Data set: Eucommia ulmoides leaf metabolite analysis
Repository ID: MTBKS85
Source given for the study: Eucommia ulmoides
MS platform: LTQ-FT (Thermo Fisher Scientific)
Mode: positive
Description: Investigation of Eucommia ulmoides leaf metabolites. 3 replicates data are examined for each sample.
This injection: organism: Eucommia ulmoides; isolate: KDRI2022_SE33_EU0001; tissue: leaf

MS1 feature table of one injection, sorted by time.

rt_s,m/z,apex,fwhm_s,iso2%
1490,789.205,2.0e4,11,-
1490,789.232,1.9e4,11,-
1490,1147.486,1.7e4,14,-
1490,475.218,1.7e4,11,-
1490,637.271,1.6e4,11,-
1490,411.199,1.6e4,7,-
1490,898.336,1.5e4,13,-
1490,903.291,1.3e4,11,-
1491,811.228,6.5e4,10,-
1491,659.253,5.7e4,13,-
1491,579.127,5.6e4,22,-
1491,380.032,4.6e4,43,-
1491,309.998,4.1e4,21,-
1491,601.132,2.9e4,21,-
1491,713.143,2.3e4,16,-
1491,519.244,2.3e4,8,-
1491,713.123,2.1e4,13,-
1491,271.188,2.1e4,13,-
1491,735.139,1.5e4,15,-
1491,360.129,1.5e4,7,-
1491,535.145,1.4e4,17,-
1491,1174.320,1.3e4,14,-
1491,365.085,1.2e4,8,-
1491,806.230,1.2e4,10,-
1493,379.039,1.9e4,14,-
1493,563.156,1.8e4,10,-
1495,1076.494,2.7e4,8,-
1495,300.619,2.1e4,11,-
1495,1081.450,1.7e4,13,-
1497,522.262,2.4e4,6,-
1497,209.153,1.5e4,6,-
1500,540.233,7.0e4,8,-
1500,503.249,6.9e4,9,-
1500,300.620,3.5e4,11,-
1500,1063.419,2.8e4,8,-
1500,800.361,2.7e4,8,-
1500,521.241,2.6e4,11,-
1500,1121.387,2.5e4,11,-
1500,1129.535,2.5e4,8,-
1500,813.317,1.4e4,11,-
1500,1116.346,1.3e4,9,-
1500,1116.399,1.2e4,11,-
1500,1070.543,1.2e4,11,-
1501,271.616,2.8e4,13,-
1501,506.169,2.3e4,11,-
1501,605.212,2.2e4,13,-
1501,569.179,2.1e4,11,-
1501,209.154,1.9e4,11,-
1504,1171.273,2.9e4,22,-
1504,377.042,2.6e4,13,-
1504,379.039,2.2e4,39,-
1504,778.314,1.7e4,6,-
1506,1443.340,4.8e4,20,36
1506,355.102,1.2e4,9,-
1508,519.244,3.2e4,13,-
1508,271.189,2.2e4,14,-
1508,741.148,2.0e4,15,-
1510,1172.277,2.3e4,25,-
1510,474.197,1.7e4,10,-
1510,1460.371,1.3e4,12,-
1510,722.174,1.2e4,28,-
1514,474.197,2.3e4,9,-
1516,810.918,6.1e4,30,-
1516,472.250,5.1e4,9,-
1516,883.210,3.4e4,34,-
1516,1155.278,3.2e4,31,22
1516,271.188,2.2e4,33,-
1516,328.845,1.9e4,9,-
1516,757.178,1.4e4,21,-
1518,931.200,1.3e4,13,-
1520,308.002,3.6e4,17,-
1522,405.173,2.4e4,8,-
1522,562.197,2.0e4,6,-
1524,434.189,2.6e4,13,-
1524,417.176,2.4e4,13,-
1524,400.218,1.6e4,10,-
1524,439.145,1.4e4,8,-
1524,783.220,1.2e4,19,-
1526,586.249,6.3e4,8,-
1526,850.371,2.9e4,15,-
1526,377.042,2.9e4,19,-
1526,469.168,2.5e4,13,-
1526,793.212,2.0e4,11,-
1526,521.195,1.7e4,16,-
1526,236.184,1.5e4,19,-
1528,793.254,5.8e4,11,-
1528,788.298,4.0e4,9,-
1528,778.264,2.1e4,15,-
1528,307.994,1.5e4,72,-
1531,778.277,6.3e4,15,-
1531,783.234,3.3e4,19,-
1531,789.247,3.3e4,11,-
1531,556.218,3.2e4,14,-
1531,910.335,3.0e4,12,-
1531,556.231,2.9e4,16,-
1531,561.186,2.7e4,16,-
1531,561.173,2.7e4,16,-
1531,761.252,2.0e4,9,-
1531,1132.372,1.6e4,9,-
1531,258.568,1.5e4,9,-
1533,591.205,7.1e4,16,-
1533,521.184,4.0e4,14,-
1533,608.183,3.8e4,16,-
1533,643.179,2.7e4,12,-
1533,945.301,2.6e4,12,-
1533,372.134,2.6e4,19,-
1533,820.227,2.5e4,8,-
1533,647.159,2.3e4,25,-
1533,551.212,2.2e4,12,-
1533,415.139,2.1e4,62,-
1533,915.235,1.9e4,10,-
1533,967.235,1.9e4,13,-
1535,377.081,4.3e4,21,-
1535,374.076,3.6e4,16,-
1535,613.138,2.6e4,11,-
1535,915.270,2.0e4,10,-
1535,236.184,1.3e4,18,-
1535,945.253,1.3e4,10,-
1537,551.124,6.5e4,21,-
1537,309.998,4.7e4,39,-
1537,728.172,4.5e4,17,-
1537,905.722,4.1e4,9,-
1537,906.224,1.7e4,9,-
1537,415.146,1.5e4,63,-
1539,726.190,5.7e4,15,-
1539,726.212,4.0e4,13,-
1539,355.098,3.3e4,23,-
1540,892.383,7.3e4,12,-
1540,377.075,6.3e4,23,-
1540,1085.277,5.1e4,15,-
1540,411.198,4.9e4,7,-
1540,538.279,3.3e4,11,-
1540,538.267,3.1e4,10,-
1540,897.318,2.9e4,12,-
1540,897.285,2.8e4,10,-
1540,209.153,1.7e4,5,-
1540,988.299,1.5e4,9,-
1540,728.159,1.3e4,15,-
1542,963.378,3.8e4,23,-
1542,521.260,3.3e4,12,-
1542,760.326,3.2e4,9,-
1542,905.220,3.0e4,12,-
1542,760.302,2.9e4,9,-
1542,471.129,2.8e4,17,-
1542,406.232,2.3e4,13,-
1542,922.277,2.3e4,7,-
1542,745.229,2.2e4,11,-
1542,709.165,2.2e4,15,-
1542,892.330,1.9e4,9,-
1542,377.090,1.6e4,25,-
1542,356.103,1.4e4,21,-
1542,765.314,1.3e4,11,-
1542,987.465,1.2e4,21,-
1544,765.256,5.8e4,11,-
1544,765.281,5.3e4,13,-
1544,209.154,2.2e4,6,-
1544,463.215,1.7e4,8,-
1546,308.001,5.6e4,84,-
1546,309.998,4.4e4,13,-
1546,389.217,2.7e4,13,-
1546,568.181,2.4e4,9,-
1546,411.188,1.9e4,11,-
1548,311.995,1.8e4,15,-
1550,380.032,4.6e4,17,-
1550,663.219,3.5e4,18,-
1550,476.176,3.3e4,10,-
1550,789.246,2.8e4,10,-
1550,531.149,2.6e4,8,-
1551,806.273,3.6e4,12,-
1551,811.229,2.7e4,12,-
1551,866.206,1.7e4,8,-
1551,540.302,1.4e4,12,-
1555,404.228,3.0e4,10,-
1555,705.204,2.2e4,10,-
1555,705.225,2.1e4,12,-
1555,381.618,1.6e4,8,-
1555,359.149,1.4e4,10,-
1557,556.218,3.9e4,12,-
1557,521.184,3.5e4,14,-
1557,377.042,3.4e4,45,-
1557,753.259,2.4e4,14,-
1557,748.303,1.9e4,12,-
1557,700.249,1.7e4,10,-
1557,307.994,1.6e4,36,-
1557,1014.383,1.6e4,10,-
1557,731.276,1.5e4,10,-
1557,381.036,1.4e4,31,-
1557,713.156,1.4e4,10,-
1557,1172.277,1.3e4,24,-
1560,387.191,3.2e4,12,-
1560,481.116,2.1e4,14,-
1560,556.249,2.0e4,10,-
1560,561.205,1.9e4,8,88
1560,387.197,1.7e4,12,-
1560,1019.338,1.7e4,10,-
1560,476.162,1.7e4,16,-
1560,587.253,1.6e4,18,-
1560,947.390,1.5e4,6,-
1560,481.126,1.5e4,14,-
1560,409.172,1.4e4,12,-
